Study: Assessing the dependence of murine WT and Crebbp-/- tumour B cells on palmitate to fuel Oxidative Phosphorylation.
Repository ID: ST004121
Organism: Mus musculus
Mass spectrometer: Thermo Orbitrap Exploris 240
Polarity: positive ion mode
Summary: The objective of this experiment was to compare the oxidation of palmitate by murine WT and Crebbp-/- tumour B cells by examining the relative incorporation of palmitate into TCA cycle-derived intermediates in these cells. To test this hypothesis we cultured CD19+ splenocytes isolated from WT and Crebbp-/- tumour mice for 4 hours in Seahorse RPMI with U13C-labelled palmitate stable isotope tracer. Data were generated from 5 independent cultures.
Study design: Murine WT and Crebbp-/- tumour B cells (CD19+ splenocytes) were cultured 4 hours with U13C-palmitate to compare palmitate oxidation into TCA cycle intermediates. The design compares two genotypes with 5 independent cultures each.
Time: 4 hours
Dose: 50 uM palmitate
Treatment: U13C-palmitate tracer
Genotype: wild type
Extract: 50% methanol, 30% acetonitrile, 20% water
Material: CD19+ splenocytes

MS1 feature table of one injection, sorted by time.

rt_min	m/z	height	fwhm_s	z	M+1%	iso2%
1.33	722.593	9.4e5	12	1	23	-
1.33	756.577	9.4e5	15	-	-	-
1.33	754.539	9.2e5	11	1	47	-
1.33	838.632	8.6e5	14	1	57	24
1.33	81.395	8.6e5	9	-	-	-
1.33	789.620	8.3e5	14	-	-	-
1.33	257.185	8.3e5	7	3	31	-
1.33	376.342	8.0e5	21	-	-	-
1.33	87.400	7.3e5	16	-	-	-
1.33	718.540	7.3e5	16	1	44	-
1.33	821.624	7.0e5	16	-	-	-
1.33	831.573	6.8e5	10	-	-	-
1.33	804.554	6.4e5	12	-	-	-
1.33	772.586	5.3e5	13	1	67	-
1.33	88.290	5.0e5	15	-	-	-
1.33	84.621	4.9e5	9	-	-	-
1.33	88.736	4.2e5	15	-	-	-
1.33	856.586	4.1e5	15	-	-	-
1.33	82.956	3.8e5	6	-	-	-
1.33	628.184	3.4e5	12	-	-	-
1.33	87.288	3.3e5	12	-	-	-
1.33	81.507	3.2e5	16	-	-	-
1.33	822.601	2.8e5	15	1	60	-
1.33	778.539	2.7e5	16	-	-	-
1.33	149.023	2.5e5	11	-	-	-
1.33	728.559	2.5e5	9	-	-	-
1.33	449.185	2.4e5	12	-	-	-
1.33	86.069	2.1e5	16	-	-	-
1.33	85.399	2.0e5	16	-	-	-
1.33	728.523	1.8e5	10	-	-	-
1.33	189.643	1.8e5	6	-	-	-
1.33	458.421	1.6e5	5	-	-	-
1.33	195.644	1.5e5	14	-	-	-
1.33	655.354	1.5e5	5	-	-	-
1.33	90.290	1.2e5	6	-	-	-
1.34	84.397	9.8e5	9	-	-	-
1.34	392.288	6.1e5	12	-	-	-
1.34	279.159	6.0e5	13	-	-	-
1.34	404.220	4.7e5	13	-	-	-
1.34	90.179	4.3e5	16	-	-	-
1.34	812.655	4.1e5	17	1	59	-
1.34	415.342	3.9e5	15	-	-	-
1.34	87.512	3.5e5	15	-	-	-
1.34	700.528	3.3e5	15	-	-	-
1.34	855.574	2.9e5	12	-	-	-
1.34	735.636	2.9e5	18	-	-	-
1.34	300.199	2.4e5	8	-	-	-
1.34	686.202	2.1e5	14	-	-	-
1.34	678.507	2.1e5	11	-	-	-
1.34	297.243	2.1e5	8	-	-	-
1.34	78.504	2.0e5	12	-	-	-
1.34	360.181	1.9e5	18	-	-	-
1.34	433.352	1.8e5	16	-	-	-
1.34	811.630	1.6e5	8	-	-	-
1.34	82.732	1.4e5	10	-	-	-
1.34	820.585	1.4e5	12	-	-	-
1.34	84.062	1.3e5	9	-	-	-
1.36	773.622	8.1e5	16	-	-	-
1.36	763.659	7.1e5	15	-	-	-
1.36	766.575	6.1e5	15	1	70	-
1.36	799.536	4.6e5	12	-	-	-
1.36	427.303	4.0e5	10	-	-	-
1.36	737.698	3.5e5	13	-	-	-
1.36	630.567	3.2e5	9	-	-	-
1.36	84.509	3.1e5	17	-	-	-
1.36	86.293	3.1e5	16	-	-	-
1.36	81.619	3.0e5	16	-	-	-
1.36	184.073	2.6e5	15	-	-	-
1.36	420.319	2.5e5	16	-	-	-
1.36	108.060	2.5e5	5	-	-	-
1.36	352.321	1.9e5	8	-	-	-
1.36	441.208	1.9e5	15	-	-	-
1.36	82.627	1.2e5	12	-	-	-
1.37	373.295	9.7e5	12	1	26	-
1.37	735.683	9.2e5	13	-	-	-
1.37	387.311	8.3e5	12	-	-	-
1.37	762.660	7.3e5	14	-	-	-
1.37	719.560	6.7e5	19	-	-	-
1.37	794.699	5.9e5	18	-	-	-
1.37	772.623	5.6e5	16	-	-	-
1.37	458.234	4.8e5	16	-	-	-
1.37	415.229	4.5e5	12	-	-	-
1.37	473.265	3.6e5	15	-	-	-
1.37	413.307	2.8e5	16	-	-	-
1.37	226.993	2.8e5	9	-	-	-
1.37	357.300	2.6e5	14	-	-	-
1.37	692.559	2.5e5	17	-	-	-
1.37	862.632	2.5e5	21	-	-	-
1.37	758.535	2.3e5	12	-	-	-
1.37	761.650	2.1e5	7	-	-	-
1.37	689.560	2.1e5	8	-	-	-
1.37	85.187	1.9e5	12	-	-	-
1.37	762.625	1.9e5	9	-	-	-
1.37	83.068	1.6e5	17	-	-	-
1.37	438.379	1.4e5	7	-	-	-
1.37	748.550	1.2e5	5	-	-	-
1.39	387.193	1.0e6	12	-	-	-
1.39	397.201	6.8e5	16	1	41	-
1.39	719.629	6.0e5	15	-	-	-
1.39	691.529	5.3e5	19	-	-	-
1.39	701.560	4.9e5	13	1	49	-
1.39	405.321	4.8e5	13	-	-	-
1.39	79.512	4.4e5	8	-	-	-
1.39	82.956	4.0e5	10	-	-	-
1.39	329.005	3.2e5	12	-	-	-
1.39	721.591	2.6e5	17	-	-	-
1.39	585.318	2.3e5	21	-	-	-
1.39	791.690	2.3e5	14	-	-	-
1.39	707.600	2.2e5	10	-	-	-
1.39	327.253	1.8e5	15	-	-	-
1.39	199.169	1.8e5	5	-	-	-
1.39	377.346	1.6e5	17	-	-	-
1.39	438.197	1.5e5	9	-	-	-
1.41	460.270	9.4e5	16	1	30	-
1.41	374.307	5.8e5	14	-	-	-
1.41	769.506	5.0e5	8	-	-	-
1.41	651.538	4.6e5	16	-	-	-
1.41	76.398	4.3e5	16	-	-	-
1.41	679.570	3.4e5	8	-	-	-
1.41	846.443	3.2e5	9	1	54	-
1.41	108.060	2.9e5	6	-	-	-
1.41	732.589	2.9e5	10	-	-	-
1.41	119.087	2.9e5	10	-	-	-
1.41	783.636	2.7e5	16	-	-	-
1.41	103.803	2.6e5	14	-	-	-
1.41	669.548	2.6e5	7	-	-	-
1.41	734.680	2.5e5	15	-	-	-
1.41	316.285	2.5e5	15	-	-	-
1.41	135.080	2.5e5	14	-	-	-
1.41	79.290	2.3e5	17	-	-	-
1.41	362.290	2.3e5	11	-	-	-
1.41	485.359	2.1e5	6	-	-	-
1.41	78.175	2.0e5	14	-	-	-
1.41	675.544	1.8e5	9	-	-	-
1.41	353.267	1.8e5	9	-	-	-
1.42	813.685	1.0e6	17	1	62	16
1.42	732.615	8.8e5	17	1	44	28
1.42	798.533	8.1e5	14	-	-	-
1.42	658.543	5.3e5	15	1	61	-
1.42	432.257	4.1e5	12	-	-	-
1.42	288.253	4.0e5	10	-	-	-
1.42	785.652	2.5e5	17	-	-	-
1.42	76.175	2.3e5	15	-	-	-
1.42	790.623	2.3e5	16	-	-	-
1.42	446.254	2.0e5	6	-	-	-
1.42	572.372	1.8e5	9	-	-	-
1.44	79.401	1.0e6	9	-	-	-
1.44	243.183	7.7e5	10	2	46	-
1.44	437.194	6.8e5	14	-	-	-
1.44	295.118	5.5e5	13	-	-	-
1.44	415.230	4.5e5	8	-	-	-
1.44	183.078	2.9e5	6	-	-	-
1.44	388.197	2.8e5	15	-	-	-
1.44	797.536	2.7e5	11	-	-	-
1.44	341.305	2.5e5	22	-	-	-
1.44	550.387	2.4e5	9	-	-	-
1.44	332.186	1.9e5	15	-	-	-
1.44	405.223	1.7e5	7	-	-	-
1.44	596.364	1.5e5	5	-	-	-
1.45	331.284	9.4e5	22	1	27	-
1.45	348.311	8.4e5	16	1	24	-
1.45	812.675	7.9e5	17	-	-	-
1.45	207.159	7.2e5	5	-	-	-
1.45	359.316	5.6e5	26	-	-	-
1.45	209.154	3.7e5	14	-	-	-
1.45	520.332	3.6e5	8	-	-	-
1.45	652.412	3.6e5	6	-	-	-
1.45	402.339	3.6e5	19	-	-	-
1.45	375.311	3.4e5	16	-	-	-
1.45	327.008	3.3e5	15	-	-	-
1.45	428.374	3.1e5	12	-	-	-
1.45	163.075	3.0e5	18	-	-	-
1.45	570.356	2.5e5	6	-	-	-
1.45	224.186	2.2e5	6	-	-	-
1.45	720.632	2.0e5	13	-	-	-
1.45	772.508	2.0e5	12	-	-	-
1.45	731.605	1.9e5	16	-	-	-
1.45	735.537	1.3e5	9	-	-	-
1.45	239.128	1.3e5	10	-	-	-
1.45	297.160	1.2e5	7	-	-	-
1.47	544.340	6.3e5	11	1	42	-
1.47	546.354	6.3e5	12	-	-	-
1.47	313.274	5.8e5	18	-	-	-
1.47	564.359	4.3e5	6	-	-	-
1.47	158.154	4.2e5	8	-	-	-
1.47	438.298	3.2e5	11	-	-	-
1.47	608.386	2.9e5	16	-	-	-
1.47	706.593	2.7e5	16	-	-	-
1.47	680.575	1.9e5	7	-	-	-
1.47	214.180	1.9e5	11	-	-	-
1.47	235.190	1.8e5	7	-	-	-
1.47	771.570	1.7e5	6	-	-	-
1.47	124.085	1.5e5	4	-	-	-
1.48	163.133	8.4e5	6	-	-	-
1.48	480.345	5.0e5	10	-	-	-
1.48	454.293	4.0e5	7	-	-	-
1.48	538.387	3.8e5	12	-	-	-
1.48	520.340	3.7e5	9	-	-	-
1.48	568.340	2.8e5	7	-	-	-
1.48	343.154	2.5e5	19	-	-	-
1.48	700.590	2.5e5	9	-	-	-
1.48	466.329	2.1e5	11	-	-	-
1.48	657.546	1.9e5	9	-	-	-
1.48	211.169	1.6e5	8	-	-	-
1.48	697.579	1.4e5	8	-	-	-
1.50	476.307	5.4e5	6	-	-	-
1.50	426.358	3.0e5	9	-	-	-
1.50	242.175	2.5e5	8	-	-	-
1.50	227.164	2.3e5	16	-	-	-
1.50	738.507	2.0e5	6	-	-	-
1.50	171.102	1.6e5	11	-	-	-
1.50	770.684	1.2e5	9	-	-	-
1.51	244.191	8.0e5	6	-	-	-
1.51	226.180	5.4e5	8	-	-	-
1.51	432.280	5.3e5	7	-	-	-
1.51	508.376	4.9e5	9	-	-	-
1.51	398.327	3.5e5	7	-	-	-
1.51	547.358	2.0e5	12	-	-	-
1.51	508.340	1.6e5	6	-	-	-
1.53	179.128	1.0e6	5	-	-	-
1.53	512.394	7.3e5	8	-	-	-
1.53	494.325	4.2e5	7	-	-	-
1.53	468.309	3.9e5	6	-	-	-
1.53	371.327	3.1e5	7	-	-	-
1.53	167.107	2.6e5	10	-	-	-
1.53	251.185	1.5e5	6	-	-	-
1.54	388.254	6.0e5	6	-	-	-
1.54	193.144	4.4e5	5	-	-	-
1.54	386.358	3.2e5	7	-	-	-
1.54	196.154	2.3e5	4	-	-	-
1.54	172.133	2.1e5	8	-	-	-
1.54	230.248	2.0e5	4	-	-	-
1.54	199.112	1.8e5	17	-	-	-
1.54	253.155	1.8e5	17	-	-	-
1.54	226.144	1.8e5	6	-	-	-
1.54	197.117	1.6e5	9	-	-	-
1.54	217.107	1.5e5	13	-	-	-
1.54	137.107	1.5e5	11	-	-	-
1.54	685.203	1.4e5	4	-	-	-
1.56	344.228	6.9e5	5	-	-	-
1.56	313.176	5.8e5	5	-	-	-
1.56	344.280	4.7e5	6	-	-	-
1.56	707.428	3.9e5	8	1	47	-
1.56	416.337	3.4e5	6	-	-	-
1.56	182.139	3.2e5	4	-	-	-
1.56	183.102	2.7e5	6	-	-	-
1.56	692.534	2.0e5	17	-	-	-
1.56	288.144	1.5e5	6	-	-	-
1.56	360.319	1.2e5	9	-	-	-
1.57	505.222	1.0e6	4	-	-	-
1.57	300.202	8.9e5	4	-	-	-
1.57	518.322	8.4e5	9	1	27	-
1.57	422.185	7.8e5	4	-	-	-
1.57	176.074	3.7e5	3	-	-	-
1.57	299.149	2.8e5	17	-	-	-
1.57	231.170	2.4e5	3	-	-	-
1.57	735.459	2.4e5	9	-	-	-
1.57	180.102	2.3e5	10	-	-	-
1.57	188.128	2.2e5	7	-	-	-
1.57	193.134	2.2e5	10	-	-	-
1.57	262.144	2.1e5	6	-	-	-
1.57	302.196	1.7e5	4	-	-	-
1.57	261.121	1.6e5	6	-	-	-
1.57	242.139	1.6e5	4	-	-	-
1.57	336.181	1.5e5	5	-	-	-
1.57	261.160	1.4e5	8	-	-	-
1.57	452.285	1.4e5	15	-	-	-
1.57	201.112	1.4e5	9	-	-	-
1.57	199.097	1.2e5	7	-	-	-
1.57	438.197	1.1e5	11	-	-	-
1.59	195.122	7.5e5	4	-	-	-
1.59	260.186	6.3e5	3	-	-	-
1.59	578.274	5.5e5	15	-	-	-
1.59	186.113	4.7e5	13	-	-	-
1.59	518.275	3.2e5	13	1	34	-
1.59	210.112	3.2e5	10	-	-	-
1.59	246.134	2.4e5	10	-	-	-
1.59	330.155	2.4e5	6	-	-	-
1.59	281.150	2.1e5	5	-	-	-
1.59	312.144	2.1e5	4	-	-	-
1.59	312.239	2.1e5	4	-	-	-
1.59	146.118	2.0e5	6	-	-	-
1.59	216.123	1.8e5	15	-	-	-
1.59	206.139	1.6e5	7	-	-	-
1.59	659.288	1.5e5	7	-	-	-
1.59	232.118	1.5e5	6	-	-	-
1.59	299.160	1.5e5	15	-	-	-
1.59	142.086	1.4e5	12	-	-	-
1.59	174.112	1.2e5	7	-	-	-
1.60	110.065	6.7e5	8	-	-	-
1.60	280.121	4.5e5	7	-	-	-
1.60	213.123	4.0e5	20	-	-	-
1.60	385.197	3.5e5	7	-	-	-
1.60	198.124	2.6e5	6	-	-	-
1.60	396.169	2.4e5	5	-	-	-
1.60	554.734	1.6e5	5	-	-	-
1.60	220.133	1.5e5	12	-	-	-
1.60	152.047	1.5e5	18	-	-	-
1.60	154.086	1.4e5	10	-	-	-
1.60	224.128	1.4e5	20	-	-	-
1.60	202.107	1.3e5	7	-	-	-
1.60	245.150	1.2e5	12	-	-	-
1.62	151.097	5.2e5	19	-	-	-
1.62	113.071	1.5e5	19	-	-	-
1.62	210.079	1.4e5	6	-	-	-
1.62	149.023	1.2e5	14	-	-	-
1.62	610.265	1.2e5	9	-	-	-
1.62	391.190	9.0e4	6	-	-	-
1.62	204.123	8.7e4	9	-	-	-
1.63	246.170	4.3e5	6	-	-	-
1.63	231.134	3.5e5	17	-	-	-
1.63	353.266	3.1e5	8	1	26	-
1.63	168.123	1.7e5	11	-	-	-
1.63	615.262	1.6e5	7	-	-	-
1.63	242.100	1.4e5	6	-	-	-
1.63	421.201	1.3e5	10	-	-	-
1.63	208.133	1.3e5	30	-	-	-
1.63	139.018	1.3e5	24	-	-	-
1.63	521.216	1.3e5	6	-	-	-
1.63	439.211	1.2e5	13	-	-	-
1.63	533.223	1.1e5	5	-	-	-
1.63	126.091	1.0e5	8	-	-	-
1.65	160.097	2.5e5	16	-	-	-
1.65	212.052	1.7e5	7	-	-	-
1.65	447.692	1.5e5	16	-	-	-
1.65	113.090	1.5e5	21	-	-	-
1.65	244.118	1.5e5	16	-	-	-
1.65	157.097	1.3e5	17	-	-	-
1.65	215.103	1.3e5	22	-	-	-
1.65	384.213	1.1e5	9	-	-	-
1.65	98.071	1.0e5	14	-	-	-
1.65	249.123	9.9e4	9	-	-	-
1.65	613.246	8.5e4	9	-	-	-
1.65	461.130	7.3e4	19	-	-	-
1.65	634.271	7.1e4	22	-	-	-
1.67	86.060	4.4e5	25	-	-	-
1.67	193.095	3.2e5	12	-	-	-
1.67	381.298	2.9e5	11	1	33	-
1.67	187.108	2.0e5	17	-	-	-
1.67	120.066	1.9e5	20	-	-	-
1.67	129.066	1.1e5	15	-	-	-
1.67	711.575	1.1e5	7	-	-	-
1.67	130.086	1.1e5	14	-	-	-
1.67	184.097	8.2e4	6	-	-	-
1.67	209.069	7.8e4	8	-	-	-
1.68	213.095	1.0e6	18	-	-	-
1.68	187.127	1.5e5	16	-	-	-
1.68	282.201	1.4e5	6	-	-	-
1.68	169.097	1.1e5	13	-	-	-
1.68	223.144	9.2e4	25	-	-	-
1.68	182.118	7.1e4	12	-	-	-
1.68	146.980	6.6e4	22	-	-	-
1.68	329.280	5.8e4	10	-	-	-
1.68	175.133	4.9e4	52	-	-	-
1.70	382.201	7.3e5	17	1	17	-
1.70	97.991	2.0e5	21	-	-	-
1.70	251.054	1.6e5	22	-	-	-
1.70	440.149	1.3e5	6	-	-	-
1.70	172.110	1.2e5	11	-	-	-
1.70	126.103	1.0e5	19	-	-	-
1.70	236.128	8.5e4	20	-	-	-
1.70	317.171	8.1e4	17	-	-	-
1.71	232.154	8.2e5	6	1	11	-
1.71	222.113	3.5e5	26	-	-	-
1.71	425.179	2.7e5	29	-	-	-
1.71	867.341	2.5e5	14	-	-	-
1.71	276.181	2.1e5	8	-	-	-
1.71	592.386	1.4e5	15	-	-	-
1.71	658.248	1.3e5	21	-	-	-
1.71	564.354	1.2e5	13	-	-	-
1.71	837.548	7.8e4	30	-	-	-
1.73	216.066	3.2e5	21	-	-	-
1.73	214.102	2.3e5	17	-	-	-
1.73	551.211	1.8e5	15	2	66	-
1.73	212.137	1.7e5	16	-	-	-
1.73	102.055	1.6e5	27	-	-	-
1.73	401.195	1.4e5	10	-	-	-
1.73	173.100	1.2e5	20	-	-	-
1.73	315.301	1.1e5	18	-	-	-
1.73	132.102	7.1e4	34	-	-	-
1.73	139.050	5.5e4	14	-	-	-
1.74	214.099	1.0e6	20	-	-	-
1.74	212.090	8.7e5	11	-	-	-
1.74	339.621	5.1e5	21	-	-	-
1.74	212.105	4.0e5	20	-	-	-
1.74	212.084	2.2e5	10	-	-	-
1.74	212.053	1.7e5	13	-	-	-
1.74	156.081	1.3e5	20	-	-	-
1.74	128.082	1.3e5	18	-	-	-
1.74	548.201	1.2e5	9	-	-	-
1.74	698.499	7.3e4	4	-	-	-
1.74	271.227	7.2e4	48	-	-	-
1.74	288.144	5.9e4	13	-	-	-
1.74	72.917	5.0e4	9	-	-	-
1.76	213.092	3.4e5	21	-	-	-
1.76	427.154	1.6e5	12	-	-	-
1.76	336.613	1.2e5	9	-	-	-
1.76	405.173	9.8e4	14	-	-	-
1.76	815.692	6.1e4	20	-	-	-
1.77	550.709	2.9e5	16	1	40	-
